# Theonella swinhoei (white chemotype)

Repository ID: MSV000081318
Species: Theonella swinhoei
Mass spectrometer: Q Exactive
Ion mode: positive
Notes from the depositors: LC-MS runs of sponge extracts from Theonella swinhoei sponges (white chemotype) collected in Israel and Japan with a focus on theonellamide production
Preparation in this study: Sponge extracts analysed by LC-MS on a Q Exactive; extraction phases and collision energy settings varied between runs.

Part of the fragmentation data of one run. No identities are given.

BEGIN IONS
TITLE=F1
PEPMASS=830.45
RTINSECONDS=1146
171.117 20
173.060 100
175.076 45
177.112 42
179.107 29
195.081 23
197.096 53
197.117 27
215.107 32
219.101 20
225.091 39
239.128 35
241.122 25
241.141 28
259.133 19
269.117 21
285.112 23
287.127 34
END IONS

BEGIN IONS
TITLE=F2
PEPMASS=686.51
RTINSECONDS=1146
167.070 23
169.101 18
173.060 60
175.076 28
177.112 19
179.107 17
227.201 38
239.128 21
359.028 17
430.353 20
448.363 31
492.390 37
536.416 28
580.442 23
624.468 25
668.494 70
669.497 30
686.505 100
END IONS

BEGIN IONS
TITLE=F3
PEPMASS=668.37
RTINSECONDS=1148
151.112 14
167.070 26
169.101 27
173.060 100
175.076 33
177.112 19
179.107 18
195.081 15
197.096 13
197.117 19
211.148 28
239.128 23
241.144 18
255.138 33
285.111 15
301.144 24
345.170 13
359.028 17
END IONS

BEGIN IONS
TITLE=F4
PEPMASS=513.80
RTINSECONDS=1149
113.060 100
114.063 7
122.081 3
133.086 17
149.023 5
157.122 2
167.070 2
169.101 3
171.138 70
172.141 8
173.059 9
175.075 4
177.113 3
179.106 3
197.117 3
211.148 2
219.138 2
227.200 3
END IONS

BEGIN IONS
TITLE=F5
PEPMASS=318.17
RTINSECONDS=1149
71.086 2
88.076 3
105.034 4
106.087 8
173.060 100
174.063 13
211.148 14
212.151 2
255.138 3
301.143 4
316.321 52
END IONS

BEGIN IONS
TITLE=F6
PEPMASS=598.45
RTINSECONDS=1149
133.086 39
151.075 6
151.112 7
167.071 10
169.101 9
173.060 26
175.076 13
177.112 10
179.107 9
195.081 7
197.097 7
197.117 10
227.201 100
228.204 17
239.128 9
285.112 8
580.442 15
598.452 23
END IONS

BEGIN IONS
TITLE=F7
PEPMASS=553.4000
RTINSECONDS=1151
133.086 12
167.071 3
169.101 2
173.060 7
175.076 4
177.112 3
227.201 100
228.204 17
536.416 4
END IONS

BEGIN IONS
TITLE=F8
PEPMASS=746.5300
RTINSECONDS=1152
167.071 41
169.101 31
173.060 95
175.076 46
177.112 36
179.107 25
185.096 18
195.081 21
197.096 18
197.117 22
211.148 16
217.086 16
227.201 100
239.128 32
241.142 22
285.112 22
585.270 23
746.526 44
END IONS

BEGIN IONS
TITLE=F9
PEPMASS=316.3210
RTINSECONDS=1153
57.071 3
71.086 3
88.076 4
105.034 4
106.087 10
169.101 2
173.060 100
211.148 10
316.321 28
END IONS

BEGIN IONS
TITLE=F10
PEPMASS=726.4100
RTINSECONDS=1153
151.076 19
151.112 19
153.091 20
167.070 39
169.101 33
173.060 100
175.076 42
177.112 32
179.107 28
185.096 19
195.081 25
197.096 22
197.117 27
213.091 36
239.128 41
241.142 26
269.153 28
285.112 33
END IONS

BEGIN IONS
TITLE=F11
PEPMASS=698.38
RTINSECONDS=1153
149.060 21
151.112 21
167.070 37
169.101 35
171.117 20
173.060 100
175.076 46
177.112 27
179.107 25
195.081 26
197.096 33
197.117 27
215.107 23
217.086 19
239.128 37
241.144 27
285.112 33
287.127 26
END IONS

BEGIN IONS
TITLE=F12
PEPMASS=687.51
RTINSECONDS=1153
167.070 41
169.101 33
173.060 100
175.076 46
177.112 30
179.107 27
227.201 43
239.128 37
285.112 27
430.353 30
448.363 45
492.390 49
536.416 34
580.443 30
624.468 33
668.495 93
669.498 43
687.509 64
END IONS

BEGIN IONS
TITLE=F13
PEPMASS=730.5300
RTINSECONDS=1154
167.071 19
169.101 14
173.060 47
175.076 22
177.112 16
197.117 14
239.128 17
430.353 17
448.363 22
474.379 18
492.390 31
536.416 35
580.442 28
624.469 27
668.495 24
712.521 57
713.524 28
730.531 100
END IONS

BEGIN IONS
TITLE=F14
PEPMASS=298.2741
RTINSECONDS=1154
55.055 28
57.071 63
67.055 44
69.071 92
71.086 52
81.071 95
83.086 97
85.102 31
89.060 76
95.086 100
97.102 83
107.086 30
109.102 72
111.117 30
121.102 34
123.117 39
133.086 27
135.117 27
END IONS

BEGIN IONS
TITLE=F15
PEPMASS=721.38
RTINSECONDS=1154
155.086 19
167.070 26
169.101 77
173.060 66
175.076 32
177.112 20
179.107 20
195.081 17
197.117 18
211.148 100
212.152 17
221.133 23
237.128 22
239.128 19
241.144 20
255.138 19
283.171 15
285.112 27
END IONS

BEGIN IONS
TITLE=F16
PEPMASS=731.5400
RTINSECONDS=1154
167.071 39
169.101 30
173.060 91
175.076 43
177.112 32
179.107 29
239.127 39
430.353 32
448.363 39
474.379 33
492.390 55
536.416 58
580.442 53
624.468 44
668.494 43
712.521 100
713.524 51
731.535 83
END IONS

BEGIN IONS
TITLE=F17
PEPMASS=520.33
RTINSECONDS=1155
113.060 100
125.000 12
133.086 46
149.045 8
167.055 17
169.026 10
169.101 10
173.060 15
175.076 14
177.113 10
179.107 7
197.117 9
211.148 7
241.143 8
299.062 54
300.062 17
301.060 10
344.976 13
END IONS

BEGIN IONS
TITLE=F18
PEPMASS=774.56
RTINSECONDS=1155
167.070 19
173.060 51
175.075 24
177.112 18
179.107 14
239.127 17
430.353 17
448.363 15
474.379 16
492.389 27
536.416 34
580.442 39
624.468 32
668.494 29
712.521 22
756.547 51
757.550 26
774.557 100
END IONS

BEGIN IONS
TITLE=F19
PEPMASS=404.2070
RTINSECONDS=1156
57.034 3
69.034 16
81.034 2
83.050 4
85.029 5
93.071 7
105.070 100
106.074 8
111.044 6
119.050 3
121.065 52
122.068 5
127.112 3
129.055 8
147.065 6
149.023 5
END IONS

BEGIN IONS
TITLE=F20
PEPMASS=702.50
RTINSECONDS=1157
149.060 10
151.112 9
167.071 20
169.101 16
173.060 44
175.076 21
177.113 16
179.107 12
195.081 11
197.097 9
197.118 11
211.148 9
227.201 100
228.204 16
239.128 15
241.144 11
285.112 11
702.500 17
END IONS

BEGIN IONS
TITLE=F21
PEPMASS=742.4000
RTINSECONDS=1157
211.148 44
213.091 29
215.107 47
217.086 38
219.102 36
225.091 38
225.112 31
239.106 38
239.128 74
241.087 34
241.122 47
241.144 71
243.101 42
255.139 33
269.117 29
285.112 100
287.127 74
367.214 34
END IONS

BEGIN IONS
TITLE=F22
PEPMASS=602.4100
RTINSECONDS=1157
133.086 75
149.060 13
151.075 12
151.112 12
167.071 24
169.101 17
171.138 100
173.060 57
175.076 27
177.112 20
179.107 15
195.081 15
197.096 11
197.117 15
239.128 14
241.086 11
243.101 11
285.112 20
END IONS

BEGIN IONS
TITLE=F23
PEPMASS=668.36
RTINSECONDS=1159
149.060 18
151.112 21
167.070 37
169.101 38
173.060 100
175.076 45
177.112 27
179.107 24
195.081 23
197.096 21
197.117 24
211.148 44
239.128 33
241.143 24
255.138 48
285.112 22
301.145 21
359.029 24
END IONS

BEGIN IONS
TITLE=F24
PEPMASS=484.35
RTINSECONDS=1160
101.060 3
105.034 19
113.060 76
114.063 6
117.091 5
133.086 49
149.023 3
167.070 3
169.101 3
171.138 5
173.059 10
175.075 4
177.112 10
197.117 3
227.200 100
228.204 22
239.127 3
360.308 3
END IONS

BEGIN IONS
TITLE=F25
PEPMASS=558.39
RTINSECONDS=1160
133.086 40
149.023 6
149.060 7
151.075 7
167.071 12
169.101 10
171.138 100
172.141 12
173.060 30
175.076 14
177.113 7
179.107 8
195.080 7
197.096 6
197.117 9
239.127 7
241.086 7
285.112 10
END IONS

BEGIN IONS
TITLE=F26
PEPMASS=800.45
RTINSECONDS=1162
167.071 36
169.101 44
173.060 100
175.076 44
177.112 31
179.107 27
195.081 21
197.097 19
197.118 24
211.148 52
217.086 26
219.101 19
237.129 21
239.128 39
241.143 29
255.138 34
285.112 20
784.579 21
END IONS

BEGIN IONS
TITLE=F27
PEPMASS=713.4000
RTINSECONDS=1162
167.070 34
169.101 54
173.060 83
175.076 40
177.112 25
179.107 25
195.081 19
197.117 22
211.148 100
212.152 20
237.128 21
239.128 24
241.143 26
255.138 51
283.170 19
285.111 18
327.159 27
696.526 19
END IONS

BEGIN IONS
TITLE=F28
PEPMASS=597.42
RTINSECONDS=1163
133.086 23
149.060 4
151.112 4
167.070 6
169.101 5
173.060 15
175.075 8
177.112 5
179.107 5
195.081 4
197.117 5
227.201 100
228.204 16
239.127 6
285.112 4
360.311 4
404.337 4
580.442 12
END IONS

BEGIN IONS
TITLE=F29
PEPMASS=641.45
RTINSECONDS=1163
133.086 67
167.070 23
169.101 21
173.060 58
175.076 29
177.112 18
197.117 16
227.201 100
228.204 16
239.128 19
285.112 17
404.337 17
448.363 28
492.390 20
536.416 15
580.442 18
624.468 61
625.472 20
END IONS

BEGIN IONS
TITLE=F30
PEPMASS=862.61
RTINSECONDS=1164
179.107 19
219.101 18
239.128 24
241.142 23
285.112 17
430.353 18
536.416 24
580.442 38
624.468 52
625.471 19
668.495 59
669.498 22
712.521 48
713.524 21
756.547 28
844.599 38
845.602 18
862.610 100
END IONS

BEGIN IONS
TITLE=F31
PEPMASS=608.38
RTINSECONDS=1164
133.086 100
151.112 17
167.070 31
169.026 26
169.101 25
173.060 98
175.076 41
177.112 27
179.107 24
195.081 21
197.096 23
197.117 22
217.086 18
239.128 25
241.143 17
285.010 20
285.111 25
355.070 24
END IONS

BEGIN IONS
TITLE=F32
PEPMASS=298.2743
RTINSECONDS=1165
55.055 27
57.071 66
67.055 42
69.071 93
71.086 54
81.071 91
83.086 88
85.102 30
89.060 68
95.086 100
97.102 77
107.086 32
109.102 67
111.117 30
121.102 34
123.117 35
133.086 28
135.117 28
END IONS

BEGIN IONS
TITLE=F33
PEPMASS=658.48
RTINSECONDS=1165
149.060 4
151.112 4
167.070 8
169.101 6
173.060 17
175.076 9
177.112 6
179.107 5
195.081 4
197.096 4
197.117 4
211.148 4
227.201 100
228.204 17
239.128 5
241.144 4
285.111 4
658.472 4
END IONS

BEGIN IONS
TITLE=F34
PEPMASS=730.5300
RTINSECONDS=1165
167.070 21
169.101 16
173.060 48
175.076 23
177.112 17
197.117 15
239.128 17
430.353 19
448.363 22
474.379 18
492.390 35
536.416 37
580.442 31
624.468 27
668.494 23
712.521 61
713.524 28
730.531 100
END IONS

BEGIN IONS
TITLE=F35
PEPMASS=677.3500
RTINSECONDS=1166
149.060 23
151.076 21
151.112 21
167.070 37
169.101 70
173.060 100
175.076 46
177.112 28
179.107 28
195.081 26
197.096 20
197.117 28
211.148 75
217.086 17
239.128 36
241.144 27
255.138 20
285.112 40
END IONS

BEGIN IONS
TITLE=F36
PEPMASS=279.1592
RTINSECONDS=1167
57.071 14
69.071 3
81.071 3
90.948 7
95.086 4
105.034 4
109.102 3
113.060 3
118.943 48
136.953 42
149.023 88
150.027 8
160.990 48
177.005 5
179.000 100
180.002 7
197.011 3
230.868 3
END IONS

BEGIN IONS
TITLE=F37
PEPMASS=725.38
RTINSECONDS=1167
153.091 21
167.071 43
169.101 49
173.060 100
175.076 50
177.112 35
179.107 29
185.096 20
195.081 25
197.097 45
197.117 25
211.149 19
215.107 28
225.091 25
239.128 37
241.122 19
241.141 24
285.112 24
END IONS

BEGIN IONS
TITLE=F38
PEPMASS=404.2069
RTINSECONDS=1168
57.034 3
69.034 17
71.086 2
81.034 2
83.050 4
85.029 4
93.070 7
105.070 100
106.074 9
109.101 2
111.044 7
119.049 3
121.065 53
122.068 5
127.112 4
129.055 8
147.065 6
149.023 7
END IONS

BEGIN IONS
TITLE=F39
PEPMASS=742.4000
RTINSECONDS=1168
167.071 42
169.101 67
173.060 100
175.076 51
177.113 39
179.107 26
195.081 25
197.096 94
215.107 59
225.091 77
239.128 33
241.122 40
241.144 28
259.133 39
269.117 32
285.112 28
287.127 61
303.160 26
END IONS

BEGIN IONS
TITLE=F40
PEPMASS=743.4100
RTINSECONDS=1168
167.070 40
169.101 58
171.117 25
173.060 100
175.076 52
177.112 36
179.107 29
195.081 23
197.096 85
197.117 26
215.107 50
225.092 65
239.128 34
241.122 25
241.144 23
259.133 29
269.117 27
287.127 45
END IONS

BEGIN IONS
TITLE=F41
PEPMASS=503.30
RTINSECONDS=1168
105.034 33
113.060 100
114.063 10
119.086 4
125.000 36
133.086 40
149.024 5
151.112 5
167.070 5
169.026 18
169.101 6
173.060 17
175.076 10
177.113 8
179.107 6
197.118 6
227.200 4
241.144 4
END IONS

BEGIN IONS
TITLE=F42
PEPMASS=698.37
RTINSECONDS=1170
149.060 25
151.112 29
167.070 40
169.101 42
173.060 100
175.076 51
177.112 31
179.107 35
195.081 27
197.096 36
197.117 39
211.148 24
215.107 30
239.128 40
241.122 21
241.144 36
285.112 49
287.127 30
END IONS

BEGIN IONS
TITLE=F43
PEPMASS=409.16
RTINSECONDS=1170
89.060 5
105.034 2
113.060 2
133.086 2
149.023 100
150.027 10
167.034 9
171.138 9
199.169 10
409.162 16
END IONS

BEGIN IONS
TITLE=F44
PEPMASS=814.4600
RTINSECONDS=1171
169.101 24
173.060 100
175.076 39
177.112 29
179.107 26
185.096 26
195.081 22
197.117 24
213.091 21
217.086 20
239.128 40
241.142 26
269.154 100
285.112 20
287.164 24
297.149 20
315.159 49
359.186 52
END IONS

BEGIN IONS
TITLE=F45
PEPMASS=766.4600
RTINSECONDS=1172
167.071 41
169.101 33
173.060 100
175.076 49
177.112 42
179.107 27
185.096 19
187.112 29
195.081 23
197.096 21
197.117 22
215.107 17
217.086 19
219.102 19
225.112 17
239.128 33
241.144 25
285.112 24
END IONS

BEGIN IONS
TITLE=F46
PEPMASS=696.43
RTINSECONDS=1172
149.060 23
151.112 26
167.070 37
169.026 22
169.101 42
173.060 100
175.076 50
177.112 30
179.107 32
195.081 26
197.097 33
197.117 32
211.148 29
215.107 25
239.128 43
241.144 35
285.112 40
287.127 24
END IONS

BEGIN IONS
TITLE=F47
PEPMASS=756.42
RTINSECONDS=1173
105.034 28
113.060 100
114.063 6
133.086 21
149.060 3
151.112 3
167.070 5
169.101 6
173.060 14
175.076 7
177.112 4
179.107 4
197.117 4
211.148 8
217.086 3
239.128 4
241.143 3
255.138 4
END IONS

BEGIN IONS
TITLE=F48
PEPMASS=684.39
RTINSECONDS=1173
167.070 30
169.101 27
173.060 83
175.076 42
179.107 29
197.117 30
227.201 62
239.127 35
241.143 28
285.112 31
359.028 25
430.353 23
448.363 40
492.390 46
536.416 35
580.443 26
624.468 33
668.495 100
END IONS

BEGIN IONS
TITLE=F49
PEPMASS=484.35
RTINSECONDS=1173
105.034 10
113.060 35
114.063 2
117.091 3
133.086 33
134.089 2
171.138 4
173.059 5
175.075 2
177.112 7
227.200 100
228.204 20
229.205 2
316.284 3
360.311 2
404.337 2
END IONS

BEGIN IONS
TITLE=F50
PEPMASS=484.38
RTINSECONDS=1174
101.060 2
105.034 11
113.060 37
114.063 2
117.091 3
133.086 36
134.090 2
171.138 4
173.059 5
175.075 3
177.112 7
227.200 100
228.204 22
229.205 2
316.284 3
360.311 3
404.337 2
END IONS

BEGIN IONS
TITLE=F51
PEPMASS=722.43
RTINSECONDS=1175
149.060 28
151.112 20
153.091 19
167.071 42
169.101 35
173.060 100
175.076 49
177.112 37
179.107 27
185.096 18
187.112 28
195.081 23
197.097 22
197.117 27
211.148 20
239.128 32
241.142 27
285.112 23
END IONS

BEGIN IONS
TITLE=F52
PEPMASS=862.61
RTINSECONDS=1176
179.107 19
197.117 19
219.101 20
239.128 24
241.143 26
255.138 21
474.379 20
536.416 25
580.442 41
624.469 57
625.472 21
668.495 62
669.497 25
712.521 51
713.525 22
756.547 29
844.600 36
862.610 100
END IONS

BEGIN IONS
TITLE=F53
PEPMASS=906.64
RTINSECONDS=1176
197.118 16
219.101 18
239.128 24
241.143 20
430.353 21
474.379 20
580.443 28
624.469 52
625.471 20
668.495 68
669.498 27
712.521 64
713.524 31
756.548 42
757.551 20
800.573 20
888.626 18
906.637 100
END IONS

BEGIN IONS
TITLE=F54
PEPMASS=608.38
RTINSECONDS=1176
133.086 100
167.070 27
169.026 29
169.101 26
173.060 82
175.076 44
177.112 26
179.107 19
195.080 24
197.096 20
197.117 22
215.107 18
239.127 23
285.010 21
285.112 29
287.127 19
299.062 18
355.070 33
END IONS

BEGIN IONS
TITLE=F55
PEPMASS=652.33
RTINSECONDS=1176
149.060 22
151.075 23
151.112 24
167.070 30
169.026 25
169.101 38
173.060 100
175.076 45
177.112 27
179.107 27
195.081 32
197.096 27
197.117 29
239.106 32
239.128 46
241.086 23
241.144 29
285.112 97
END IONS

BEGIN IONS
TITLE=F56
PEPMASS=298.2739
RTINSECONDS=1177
57.071 66
67.055 39
69.071 93
71.086 58
81.071 88
83.086 89
85.102 32
89.060 85
95.086 100
97.102 82
105.034 30
107.086 32
109.102 67
111.117 31
121.101 37
123.117 35
133.086 32
283.030 33
END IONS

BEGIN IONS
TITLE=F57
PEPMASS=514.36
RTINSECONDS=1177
113.060 35
114.063 2
122.082 4
133.086 15
149.023 8
167.070 3
169.101 2
171.138 100
172.141 11
173.059 8
175.075 5
177.113 3
227.201 4
239.128 2
409.162 4
END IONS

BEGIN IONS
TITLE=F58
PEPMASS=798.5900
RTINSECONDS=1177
167.034 43
167.071 35
169.101 29
173.060 100
175.076 46
177.112 27
179.107 29
195.081 21
197.117 32
211.148 24
213.091 20
217.086 28
219.101 21
239.128 33
241.143 42
255.139 21
367.213 26
409.162 43
END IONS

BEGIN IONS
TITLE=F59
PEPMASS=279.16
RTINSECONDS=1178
72.938 2
81.071 2
90.948 3
95.086 3
105.034 5
109.101 2
113.060 3
118.943 18
136.953 14
149.023 78
150.027 7
160.990 44
161.992 2
177.005 5
179.000 100
180.003 6
197.011 3
230.868 3
END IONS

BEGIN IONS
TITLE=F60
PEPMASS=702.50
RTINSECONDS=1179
149.060 8
151.112 7
167.071 16
169.101 12
173.060 39
175.076 18
177.112 12
179.107 10
195.081 9
197.097 8
197.118 9
217.086 7
227.201 100
228.204 16
239.128 11
241.144 8
285.112 8
702.500 15
END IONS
